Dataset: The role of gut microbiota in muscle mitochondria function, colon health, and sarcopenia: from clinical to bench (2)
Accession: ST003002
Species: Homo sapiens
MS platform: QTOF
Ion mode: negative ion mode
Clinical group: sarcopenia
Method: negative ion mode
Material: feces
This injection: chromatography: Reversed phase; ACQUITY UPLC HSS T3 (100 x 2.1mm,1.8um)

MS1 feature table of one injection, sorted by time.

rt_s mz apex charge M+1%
456 517.315 3.4e2 - -
456 696.394 1.3e3 1 44
456 669.374 8.2e2 - -
456 693.419 6.9e2 - -
456 195.139 4.1e2 - -
456 195.933 3.6e2 - -
457 493.351 8.2e2 - -
457 265.180 1.0e3 - -
457 176.837 5.6e2 - -
457 525.249 2.7e2 - -
458 451.303 8.3e2 - -
458 407.242 4.4e2 - -
458 395.243 3.0e2 - -
458 485.256 1.0e3 - -
458 161.914 8.1e2 - -
458 509.219 7.3e2 - -
458 1023.674 4.4e2 - -
458 419.243 4.4e2 - -
458 227.202 4.4e2 - -
458 554.105 4.1e2 - -
458 427.304 3.2e2 - -
458 823.607 3.2e2 - -
458 471.329 2.9e2 - -
459 801.525 1.5e3 1 56
459 550.109 1.1e3 - -
459 493.314 1.0e3 - -
459 467.298 6.8e2 - -
459 537.335 6.8e2 - -
459 571.180 5.9e2 - -
459 488.281 4.5e2 - -
459 552.306 4.4e2 - -
459 541.372 4.2e2 - -
459 519.330 4.2e2 - -
459 468.270 3.9e2 - -
459 535.324 3.8e2 - -
459 145.865 3.8e2 - -
459 224.826 3.1e2 - -
459 115.921 1.6e3 - -
459 552.107 9.5e2 - -
459 574.171 8.2e2 - -
459 428.249 6.4e2 - -
459 243.790 5.1e2 - -
459 143.868 4.9e2 - -
459 558.325 4.6e2 - -
459 550.231 3.9e2 - -
459 137.892 3.9e2 - -
459 547.257 3.8e2 - -
459 494.296 3.2e2 - -
459 141.868 3.0e2 - -
459 479.336 3.0e2 - -
460 146.966 1.1e3 - -
460 447.227 1.1e3 - -
460 521.346 6.0e2 - -
460 172.884 4.8e2 - -
460 486.263 4.6e2 - -
460 553.206 4.5e2 - -
460 393.193 3.5e2 - -
460 361.204 3.3e2 - -
460 529.185 3.0e2 - -
460 241.793 9.1e2 - -
460 567.387 3.2e2 - -
460 634.888 2.7e2 - -
462 471.272 8.3e2 - -
462 487.337 3.1e2 - -
463 493.354 1.0e3 - -
463 511.354 5.6e2 - -
463 210.949 4.5e2 - -
463 449.172 1.2e3 1 26
463 427.260 7.0e2 - -
463 535.398 7.0e2 - -
463 314.240 4.3e2 - -
464 198.907 3.6e2 - -
464 634.889 2.7e2 - -
464 59.015 1.0e3 - -
464 376.233 4.1e2 - -
464 349.214 3.4e2 - -
465 499.328 1.1e3 1 50
465 407.217 4.8e2 - -
465 173.013 3.5e2 - -
465 436.246 3.3e2 - -
465 509.256 9.8e2 1 42
465 472.312 4.0e2 - -
465 475.306 3.7e2 - -
466 449.323 5.2e2 - -
467 556.347 4.2e2 - -
467 465.290 3.9e2 - -
467 469.313 3.5e2 - -
467 483.288 1.6e3 1 29
467 510.306 1.6e3 - -
467 423.230 8.1e2 - -
467 494.359 5.5e2 - -
467 425.232 3.9e2 - -
468 511.318 7.9e2 - -
468 483.242 6.1e2 - -
468 230.184 5.0e2 - -
468 178.834 3.1e2 - -
470 928.487 9.8e2 1 45
470 865.492 8.0e2 - -
470 311.222 3.2e2 - -
470 376.233 1.0e3 - -
470 901.468 5.9e2 - -
470 351.212 3.8e2 - -
470 495.282 3.8e2 - -
471 349.214 1.2e3 - -
471 529.866 3.0e2 - -
471 364.938 4.3e2 - -
472 452.264 1.4e3 1 29
472 192.958 5.8e2 - -
472 98.957 3.5e2 - -
473 417.263 1.4e3 - -
473 350.234 5.2e2 - -
473 469.310 4.1e2 - -
473 768.861 3.1e2 - -
473 453.321 3.1e2 - -
474 195.932 5.1e2 - -
474 211.946 3.2e2 - -
474 433.258 8.1e2 - -
474 496.254 4.9e2 - -
474 511.273 3.1e2 - -
475 227.165 1.2e3 - -
475 315.253 7.4e2 - -
475 516.307 4.1e2 - -
476 197.963 2.9e2 - -
476 211.000 2.9e2 - -
476 467.297 3.8e2 - -
476 650.865 2.8e2 - -
477 408.250 9.9e2 1 34
477 556.339 4.4e2 - -
477 198.907 3.3e2 - -
477 178.834 3.6e2 - -
478 172.884 3.2e2 - -
478 387.253 1.0e3 - -
478 555.334 7.2e2 - -
479 514.299 3.4e2 - -
479 496.219 3.4e2 - -
479 98.956 2.7e2 - -
479 241.217 1.2e3 - -
479 536.230 3.4e2 - -
480 538.186 1.1e3 - -
480 523.239 8.7e2 1 35
480 877.529 6.8e2 - -
480 101.002 4.0e2 - -
480 463.305 1.1e3 1 37
480 475.305 3.0e2 - -
481 889.527 3.4e2 - -
481 768.861 3.3e2 - -
481 270.974 3.0e2 - -
481 495.241 4.4e2 - -
482 550.185 3.0e2 - -
483 249.149 8.8e2 - -
483 458.266 4.1e2 - -
484 481.351 1.0e3 - -
484 511.355 9.5e2 1 39
484 457.308 5.7e2 - -
484 469.312 3.0e2 - -
484 556.342 3.2e2 - -
485 222.952 9.9e2 - -
485 263.165 7.5e2 - -
485 241.181 7.2e2 - -
485 650.864 3.2e2 - -
485 201.025 5.2e2 - -
485 491.196 3.4e2 - -
485 211.946 2.8e2 - -
486 529.867 3.2e2 - -
486 451.305 9.8e2 - -
486 495.367 8.6e2 - -
486 471.324 5.5e2 - -
487 407.326 8.1e2 - -
487 538.326 5.8e2 - -
487 493.350 2.9e2 - -
487 470.320 4.1e2 - -
488 199.170 2.8e2 - -
488 536.228 6.9e2 - -
488 501.257 5.1e2 - -
488 211.000 3.1e2 - -
488 78.959 2.9e2 - -
488 540.315 2.8e2 - -
489 378.248 1.3e3 - -
489 351.229 8.4e2 - -
489 899.511 7.6e2 1 41
489 520.263 5.0e2 - -
489 496.219 5.5e2 - -
489 196.038 4.9e2 - -
490 178.834 3.1e2 - -
490 535.399 1.0e3 - -
490 511.354 4.2e2 - -
491 511.272 3.6e2 - -
491 245.895 7.8e2 - -
491 173.013 3.5e2 - -
492 523.308 1.6e3 1 30
492 197.906 6.9e2 - -
492 316.134 3.4e2 - -
492 199.171 3.2e2 - -
492 467.245 2.8e2 - -
493 185.154 1.5e3 - -
493 209.948 1.4e3 - -
493 509.293 7.5e2 - -
493 364.938 4.0e2 - -
493 525.322 2.8e2 - -
493 243.790 4.6e2 - -
494 225.926 7.3e2 - -
494 514.337 6.7e2 - -
494 469.272 5.1e2 - -
494 183.175 4.4e2 - -
494 313.238 3.7e2 - -
494 211.946 3.3e2 - -
494 141.017 7.3e2 - -
494 496.290 7.2e2 - -
494 433.295 5.9e2 - -
494 431.316 5.7e2 - -
494 244.199 3.9e2 - -
494 215.165 3.6e2 - -
495 285.207 8.0e2 - -
495 221.842 4.0e2 - -
495 473.287 7.1e2 - -
495 471.324 4.0e2 - -
495 487.272 4.0e2 - -
495 650.865 2.8e2 - -
495 475.305 2.8e2 - -
496 449.242 1.3e3 - -
496 453.320 5.2e2 - -
496 531.201 4.0e2 - -
496 498.346 3.4e2 - -
496 552.125 1.0e3 1 31
496 523.362 1.0e3 1 37
496 216.880 9.1e2 - -
496 170.887 8.8e2 - -
496 516.149 5.8e2 - -
496 451.241 4.8e2 - -
496 172.884 4.7e2 - -
496 512.282 3.7e2 - -
496 518.146 3.6e2 - -
496 511.233 3.5e2 - -
497 493.293 1.4e3 - -
497 431.265 6.4e2 - -
497 505.275 4.1e2 - -
497 884.517 3.9e2 - -
497 556.120 3.4e2 - -
497 218.876 6.0e2 - -
497 143.868 3.5e2 - -
498 477.320 7.3e2 - -
498 539.245 4.7e2 - -
498 821.530 4.6e2 - -
498 826.557 1.4e3 1 39
498 573.194 9.3e2 - -
498 477.273 8.1e2 - -
498 490.217 6.0e2 - -
498 575.190 4.4e2 - -
498 467.297 3.5e2 - -
499 422.267 1.0e3 1 40
499 395.209 5.4e2 - -
499 216.853 3.5e2 - -
499 850.609 5.8e2 - -
499 851.612 5.1e2 - -
499 467.245 3.9e2 - -
499 500.912 3.8e2 - -
500 534.191 8.1e2 1 37
500 567.387 3.0e2 - -
500 161.914 1.6e3 - -
500 490.197 1.2e3 - -
500 535.268 5.9e2 - -
500 525.377 3.5e2 - -
500 488.282 3.3e2 - -
501 871.608 1.3e3 1 82
501 779.543 1.0e3 1 47
501 534.266 9.7e2 - -
501 435.330 1.1e3 - -
501 378.248 9.1e2 - -
501 534.303 8.2e2 - -
501 895.660 6.3e2 1 84
501 475.312 5.5e2 - -
501 535.308 5.4e2 - -
501 498.325 5.4e2 - -
501 599.175 4.3e2 - -
501 983.990 3.3e2 - -
502 521.312 1.5e3 1 48
502 351.229 7.4e2 - -
502 597.176 4.0e2 - -
502 503.260 4.0e2 - -
502 171.139 9.2e2 - -
503 494.295 6.7e2 - -
503 392.172 4.1e2 - -
503 634.888 3.6e2 - -
504 485.324 8.1e2 - -
504 495.279 4.4e2 - -
505 229.181 9.3e2 - -
505 495.367 5.1e2 - -
505 473.287 3.8e2 - -
505 479.335 2.8e2 - -
505 241.180 7.1e2 - -
505 476.273 4.9e2 - -
505 244.199 3.8e2 - -
505 192.958 3.5e2 - -
505 183.175 3.4e2 - -
505 243.790 3.2e2 - -
506 185.154 1.6e3 - -
506 219.977 1.5e3 - -
506 219.845 3.7e2 - -
506 164.836 6.1e2 - -
506 511.272 5.4e2 - -
506 211.000 2.8e2 - -
507 464.277 1.4e3 1 28
507 650.865 3.1e2 - -
507 383.326 7.6e2 - -
508 507.244 8.5e2 - -
508 201.802 4.8e2 - -
508 433.331 4.4e2 - -
508 480.233 3.7e2 - -
508 507.278 3.4e2 - -
509 522.191 1.5e3 1 34
509 845.539 9.9e2 1 46
509 201.025 4.9e2 - -
509 317.210 4.5e2 - -
509 101.925 3.3e2 - -
509 284.930 3.2e2 - -
509 513.324 1.4e3 1 25
509 872.596 5.5e2 - -
509 449.289 4.9e2 - -
510 512.320 1.6e3 - -
510 485.302 1.3e3 1 44
510 859.375 4.3e2 - -
510 513.288 3.5e2 - -
511 770.861 3.0e2 - -
511 556.344 2.9e2 - -
511 495.367 5.0e2 - -
511 517.310 3.4e2 - -
511 498.345 2.7e2 - -
512 159.939 3.9e2 - -
512 218.876 3.5e2 - -
512 170.887 3.3e2 - -
512 197.962 3.2e2 - -
513 225.926 6.8e2 - -
513 216.854 2.8e2 - -
514 243.899 1.6e3 - -
514 209.949 1.0e3 - -
514 398.217 5.2e2 - -
514 197.906 5.1e2 - -
514 257.819 4.0e2 - -
514 425.289 3.1e2 - -
514 102.924 3.0e2 - -
514 216.880 4.3e2 - -
514 195.933 3.4e2 - -
515 537.254 5.2e2 - -
515 465.230 3.8e2 - -
516 222.952 7.2e2 - -
516 192.958 3.9e2 - -
516 554.328 2.9e2 - -
517 523.306 3.4e2 - -
517 471.324 5.1e2 - -
517 768.861 4.0e2 - -
518 415.280 1.3e3 - -
518 141.017 7.4e2 - -
519 435.248 7.8e2 - -
519 271.226 4.2e2 - -
519 487.318 8.0e2 - -
519 565.333 6.3e2 - -
519 511.362 5.3e2 - -
519 425.289 3.8e2 - -
520 505.352 3.0e2 - -
520 212.911 3.0e2 - -
521 534.279 5.1e2 - -
521 510.235 4.1e2 - -
521 550.243 3.9e2 - -
521 927.542 6.4e2 - -
521 451.305 3.3e2 - -
522 537.254 1.4e3 1 27
522 556.343 3.7e2 - -
522 770.861 3.3e2 - -
522 552.307 1.0e3 - -
522 555.334 5.2e2 - -
522 509.339 5.2e2 - -
522 536.356 3.7e2 - -
523 533.382 1.0e3 - -
524 553.310 3.7e2 - -
525 373.273 1.2e3 1 25
525 367.157 4.3e2 - -
525 513.325 3.9e2 - -
525 101.925 3.6e2 - -
525 197.191 3.1e2 - -
526 548.206 1.0e3 - -
526 533.259 5.2e2 - -
526 554.341 3.4e2 - -
527 409.342 5.0e2 - -
527 114.949 3.2e2 - -
527 271.227 9.4e2 - -
527 479.336 6.9e2 - -
527 542.331 3.1e2 - -
528 245.894 6.0e2 - -
528 192.958 3.0e2 - -
528 257.211 1.5e3 - -
528 478.292 3.7e2 - -
529 216.880 4.1e2 - -
529 239.067 1.5e3 - -
530 468.249 5.3e2 - -
530 209.949 8.3e2 - -
532 373.274 4.8e2 - -
533 313.237 6.2e2 - -
533 160.935 3.8e2 - -
533 379.248 3.3e2 - -
534 159.939 4.0e2 - -
